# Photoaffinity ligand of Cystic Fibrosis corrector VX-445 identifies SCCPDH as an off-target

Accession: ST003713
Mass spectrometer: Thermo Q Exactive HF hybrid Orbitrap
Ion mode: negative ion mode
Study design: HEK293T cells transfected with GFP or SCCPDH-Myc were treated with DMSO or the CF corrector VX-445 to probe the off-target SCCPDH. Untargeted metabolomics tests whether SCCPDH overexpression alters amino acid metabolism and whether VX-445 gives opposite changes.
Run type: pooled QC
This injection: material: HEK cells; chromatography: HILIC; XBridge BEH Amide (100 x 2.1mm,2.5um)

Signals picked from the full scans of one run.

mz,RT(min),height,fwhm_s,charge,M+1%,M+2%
232.005,5.49,1.2e5,6,-,-,-
793.665,5.49,3.2e4,8,1,61,-
868.641,5.49,2.8e4,4,-,-,-
567.851,5.49,2.6e4,5,-,-,-
483.889,5.49,2.9e4,5,-,-,-
399.928,5.49,3.4e4,5,-,-,-
616.755,5.50,5.1e4,5,-,-,-
700.717,5.50,4.0e4,5,-,-,-
784.680,5.50,3.2e4,4,1,30,59
651.813,5.50,2.3e4,4,-,-,-
534.791,5.50,2.6e4,5,-,-,-
289.102,5.51,1.3e5,4,1,20,-
333.092,5.51,5.2e4,4,-,-,-
442.813,5.51,3.1e4,12,-,-,-
532.793,5.51,6.2e4,6,-,-,-
448.831,5.52,6.2e4,6,-,-,-
364.870,5.52,7.2e4,7,-,-,-
152.986,5.54,4.1e4,5,-,-,-
216.031,5.54,2.9e4,5,-,-,-
280.908,5.54,6.6e4,5,-,-,-
196.946,5.54,3.2e4,6,-,-,-
516.819,5.54,2.8e4,3,-,-,-
264.934,5.56,2.8e4,3,-,-,-
348.896,5.56,2.8e4,3,-,-,-
432.857,5.56,2.6e4,3,-,-,-
167.020,5.56,9.2e4,4,-,-,-
157.011,5.57,2.4e4,3,-,-,-
179.056,5.57,2.2e5,5,1,7,-
269.088,5.58,9.9e4,2,1,8,-
328.107,5.58,3.3e4,5,-,-,-
208.072,5.58,2.6e4,8,-,-,-
128.035,5.58,6.8e4,7,-,-,-
310.114,5.58,3.6e4,1,-,-,-
266.088,5.58,3.3e4,5,-,-,-
119.034,5.58,3.2e4,8,-,-,-
341.039,5.58,2.7e4,5,-,-,-
299.121,5.59,3.3e4,5,-,-,-
105.019,5.59,7.3e4,4,-,-,-
187.108,5.59,5.4e4,5,-,-,-
469.283,5.59,3.0e4,3,-,-,-
187.072,5.60,1.6e5,4,1,9,-
147.029,5.60,4.3e4,6,-,-,-
175.035,5.61,1.7e5,4,-,-,-
206.103,5.61,1.6e5,4,-,-,-
132.029,5.61,1.6e5,4,-,-,-
385.322,5.61,1.1e5,4,-,-,-
203.067,5.61,9.2e4,4,-,-,-
160.024,5.61,7.4e4,4,-,-,-
555.483,5.61,7.2e4,4,1,26,-
473.245,5.61,7.1e4,4,-,-,-
173.056,5.61,6.7e4,4,-,-,-
146.082,5.61,6.2e4,4,-,-,-
133.013,5.61,6.1e4,5,-,-,-
101.024,5.61,4.8e4,7,-,-,-
198.991,5.61,3.7e4,4,-,-,-
174.040,5.61,3.6e4,6,-,-,-
259.130,5.61,3.1e4,5,-,-,-
440.132,5.61,3.0e4,5,-,-,-
246.062,5.61,2.6e4,4,-,-,-
129.019,5.61,2.6e4,5,-,-,-
317.099,5.61,2.5e4,4,-,-,-
385.011,5.61,2.4e4,32,-,-,-
302.099,5.62,1.9e5,5,1,15,-
285.073,5.62,1.9e5,5,1,12,-
490.224,5.62,1.3e5,5,1,20,-
92.996,5.62,8.3e4,22,-,-,-
275.089,5.62,8.2e4,4,-,-,-
154.965,5.62,7.3e4,5,-,-,-
173.009,5.62,7.0e4,4,-,-,-
243.062,5.62,6.3e4,4,-,-,-
235.004,5.62,6.2e4,4,-,-,-
378.097,5.62,5.9e4,5,-,-,-
220.988,5.62,5.7e4,4,-,-,-
217.013,5.62,5.5e4,5,-,-,-
138.970,5.62,4.8e4,4,-,-,-
197.149,5.62,3.8e4,5,-,-,-
94.981,5.62,3.6e4,4,-,-,-
167.015,5.62,3.5e4,3,-,-,-
96.960,5.62,3.4e4,5,-,-,-
214.153,5.62,3.2e4,4,-,-,-
187.941,5.62,3.1e4,6,-,-,-
660.386,5.62,3.0e4,4,-,-,-
317.006,5.62,3.0e4,8,-,-,-
289.068,5.62,3.0e4,5,-,-,-
88.040,5.62,2.6e4,4,-,-,-
202.997,5.65,2.1e5,5,-,-,-
185.006,5.65,9.5e4,4,-,-,-
240.051,5.65,5.8e4,5,-,-,-
304.079,5.65,5.6e4,5,-,-,-
285.000,5.65,3.7e4,5,-,-,-
191.019,5.65,3.6e4,5,-,-,-
405.017,5.65,3.2e4,31,-,-,-
110.024,5.65,3.1e4,5,-,-,-
283.147,5.65,3.0e4,6,-,-,-
512.206,5.65,2.6e4,5,-,-,-
267.010,5.65,2.6e4,6,-,-,-
188.981,5.66,1.5e5,4,-,-,-
231.931,5.66,1.3e5,6,-,-,-
96.970,5.66,6.6e4,21,-,-,-
256.059,5.66,4.0e4,6,-,-,-
